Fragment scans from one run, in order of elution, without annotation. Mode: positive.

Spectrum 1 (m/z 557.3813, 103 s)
      m/e Rel. Int.
  59.0615         6
  89.0582         3
 133.0872         7
 134.0874         2
 177.1156         4
 371.2274        11
 372.2313        19
 415.2837         3
 416.2880         2
 504.4233         4
 522.4133         4
 539.4443         3
 540.4163        16
 557.3829       100

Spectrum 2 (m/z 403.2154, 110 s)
      m/e Rel. Int.
 343.1944       100
 344.1968         6
 359.1892        13

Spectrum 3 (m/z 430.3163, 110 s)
      m/e Rel. Int.
  69.0713         3
 125.0954         5
 171.1012        11
 225.1857        33
 239.1610         4
 257.1740        59
 395.2821        87
 413.2893       100
 430.3173        80

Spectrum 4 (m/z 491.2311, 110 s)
      m/e Rel. Int.
 117.0107         7
 165.0302        13
 183.0395         6
 211.1311        24
 229.0047        35
 239.1627        39
 275.1995        19
 303.2364        29
 319.1919         8
 417.1693        16
 431.2073        19
 435.1697       100
 435.2254        25
 447.2112         9

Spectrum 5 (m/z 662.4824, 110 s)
      m/e Rel. Int.
 257.1778         8
 285.2019         9
 319.1948        10
 320.1996         9
 321.1955         7
 343.2469        15
 371.2733        10
 371.2922         4
 455.2978         7
 541.3726        51
 602.4326         7
 627.4467       100
 645.4526        41
 662.4805        76

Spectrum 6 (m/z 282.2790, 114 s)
      m/e Rel. Int.
  55.0604         3
  69.0759         3
  88.1142         5
 127.0863         3
 180.9801        11
 199.1477         6
 222.1552         3
 223.1181         4
 240.1357         3
 241.0052         2
 247.1184         3
 252.2702         7
 264.2684        14
 282.2818       100

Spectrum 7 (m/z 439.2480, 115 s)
      m/e Rel. Int.
 319.1934       100
 379.2177        19
 439.2486        25

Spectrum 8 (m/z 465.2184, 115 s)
      m/e Rel. Int.
 220.1241        35
 223.1461        12
 235.1490       100
 237.1617        26
 301.0340         9
 313.1367        12
 319.1786         9
 331.1452        74
 345.2293        12
 405.1786        48
 412.3229        13
 430.3303        14
 447.3406        21
 448.3400         7

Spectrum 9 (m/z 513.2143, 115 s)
      m/e Rel. Int.
 327.2040         4
 328.2036         4
 393.1750         4
 457.1515       100
 496.4060         5
 513.2147        36

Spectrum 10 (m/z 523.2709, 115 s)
      m/e Rel. Int.
  59.0619        17
 104.1080        31
 105.1099        11
 125.0024        11
 184.0750       100
 185.0747        32
 359.1866        13
 401.1902        15
 463.1672        16
 505.3489        97
 505.4074        15
 505.4308        30
 521.7273        10
 523.2643        61

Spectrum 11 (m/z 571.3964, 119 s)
      m/e Rel. Int.
  59.0638         6
  89.0612        17
 133.0859        30
 134.0903         9
 177.1120        18
 178.1150         7
 221.1368         4
 222.1416         3
 283.1792         3
 284.1793         4
 327.2056         4
 371.2269        83
 372.2308       100
 554.4361        26

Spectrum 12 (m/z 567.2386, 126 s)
      m/e Rel. Int.
  59.0636        14
  59.0767         2
 289.0307         2
 419.1940         1
 507.0873         2
 507.1406         1
 532.4563         4
 567.2374       100

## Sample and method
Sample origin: Homo sapiens
Material: postmortem serum
Clinical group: Sudden Infant Death Syndrome
Method: positive mode
Study: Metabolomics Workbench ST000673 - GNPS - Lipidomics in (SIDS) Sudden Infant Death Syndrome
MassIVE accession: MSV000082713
